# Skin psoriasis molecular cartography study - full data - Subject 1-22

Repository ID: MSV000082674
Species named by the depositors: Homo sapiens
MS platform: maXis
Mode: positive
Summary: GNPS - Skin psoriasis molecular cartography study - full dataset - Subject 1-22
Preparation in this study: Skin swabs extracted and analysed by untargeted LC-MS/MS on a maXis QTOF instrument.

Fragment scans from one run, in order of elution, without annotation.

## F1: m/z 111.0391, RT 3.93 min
over 30%	87.0049; 97.0265; 96.0090; 88.0283; 99.0144; 88.0058

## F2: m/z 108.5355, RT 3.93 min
over 30%	87.0035; 79.0146; 96.0112
5 to 30%	100.1133; 95.0220; 94.0054

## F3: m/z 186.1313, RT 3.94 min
over 30%	163.1141; 163.9633; 157.0503; 153.0501; 181.1277; 121.0644
5 to 30%	127.0916; 145.1016; 125.0315; 186.1301; 133.9890; 168.9802; 131.0825; 153.0870

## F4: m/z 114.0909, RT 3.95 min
over 30%	114.0930
5 to 30%	114.5466

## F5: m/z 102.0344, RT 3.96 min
over 30%	88.0233; 97.0282
5 to 30%	100.0358; 79.0200

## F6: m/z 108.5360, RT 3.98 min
over 30%	96.0094; 86.0070; 87.0054; 76.0617; 90.9469
5 to 30%	98.0122; 97.0364

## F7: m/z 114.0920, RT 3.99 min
over 30%	114.0922
5 to 30%	96.0792

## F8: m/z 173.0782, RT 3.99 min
over 30%	173.0768; 150.0134; 91.8878
5 to 30%	114.1492; 160.9231

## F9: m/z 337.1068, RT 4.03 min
over 30%	337.1028
5 to 30%	215.0638; 318.2022; 218.9675; 121.1017; 164.9347; 221.0788; 279.9840; 332.0629; 290.1774; 320.9600; 123.1161; 263.9639; 319.2882

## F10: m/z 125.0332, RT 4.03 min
over 30%	99.0244

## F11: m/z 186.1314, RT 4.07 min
over 30%	163.1141; 161.0972; 186.1337; 143.9989; 145.1042; 163.0307; 103.0568; 125.9826; 127.0918; 181.1250; 157.1402
5 to 30%	184.0341; 157.0281; 167.1404; 148.9610; 168.1004

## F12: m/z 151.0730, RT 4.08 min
over 30%	151.0753; 107.0832; 108.0963; 105.0697
5 to 30%	117.0002; 133.0612; 128.0123; 110.0389; 116.0132

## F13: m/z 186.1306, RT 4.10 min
over 30%	163.1176; 181.1254; 145.1018; 156.0704; 163.2007; 135.9917; 145.1185; 186.1327; 164.1199; 143.9737; 144.0023
5 to 30%	117.0733; 158.1460; 127.1007; 182.1296

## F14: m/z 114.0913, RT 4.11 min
over 30%	114.0920
5 to 30%	113.0601

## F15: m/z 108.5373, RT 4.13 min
over 30%	86.0051; 98.0141; 90.9487; 77.9966

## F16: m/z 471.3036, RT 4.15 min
over 30%	202.1053; 471.3033; 115.1198; 162.0789; 373.2257; 372.2278; 279.0867; 280.9096; 337.0939; 411.2190; 350.8472; 156.8860; 331.3968; 462.1018; 324.2056; 402.8368; 371.2213; 448.8734
5 to 30%	333.1978; 265.1539; 449.2398; 387.8724

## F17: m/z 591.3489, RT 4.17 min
over 30%	278.1920
5 to 30%	233.1329; 279.1918; 191.0859; 203.9095; 278.1111; 234.1347; 287.7039; 492.7953; 335.0292; 115.0771; 117.0690
up to 5%	89.0552; 542.0204; 105.0664; 511.0863; 208.1239; 301.2013

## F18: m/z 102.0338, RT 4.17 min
over 30%	88.0236; 100.0319; 97.0305; 89.0421
5 to 30%	84.9556

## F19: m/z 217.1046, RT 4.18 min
over 30%	217.1010; 215.0871; 201.1116
5 to 30%	80.9490; 203.0956; 155.0736; 180.9403; 183.0967; 174.0965

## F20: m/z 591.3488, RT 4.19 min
over 30%	278.1904
5 to 30%	279.1924; 233.1287; 98.0121
up to 5%	191.0874

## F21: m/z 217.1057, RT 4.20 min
over 30%	217.1042; 80.9472
5 to 30%	184.1013; 171.0930; 202.0741; 139.0806; 175.0867; 180.9857; 175.9927; 74.8959; 193.0494

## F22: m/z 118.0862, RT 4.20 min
over 30%	118.0856
5 to 30%	89.0627; 86.9980

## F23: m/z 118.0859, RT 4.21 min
over 30%	118.0858
5 to 30%	86.3835

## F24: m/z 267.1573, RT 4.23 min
over 30%	267.1559; 249.1421; 251.1429; 251.9563; 129.0896; 251.2311; 81.0743; 193.0494; 170.1867; 181.0098; 154.0948; 259.0614
5 to 30%	208.9190; 175.1104

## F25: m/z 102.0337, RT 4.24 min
over 30%	88.0229; 97.0275; 79.0182; 100.0317; 84.9593

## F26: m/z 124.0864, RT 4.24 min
over 30%	100.0339; 97.0286; 91.0264; 100.0140; 79.0165
5 to 30%	91.0834

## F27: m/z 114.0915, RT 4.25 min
over 30%	114.0929
5 to 30%	112.5006; 81.4542

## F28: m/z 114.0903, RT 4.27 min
over 30%	114.0930
5 to 30%	82.5361

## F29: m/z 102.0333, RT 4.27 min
over 30%	79.0183; 88.0250; 97.0276
5 to 30%	92.0422

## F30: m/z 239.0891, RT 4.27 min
over 30%	239.0858; 151.1380; 215.0143; 123.1184; 179.1346; 107.0667; 105.0318; 175.0237
5 to 30%	163.0738; 195.1267; 156.0133
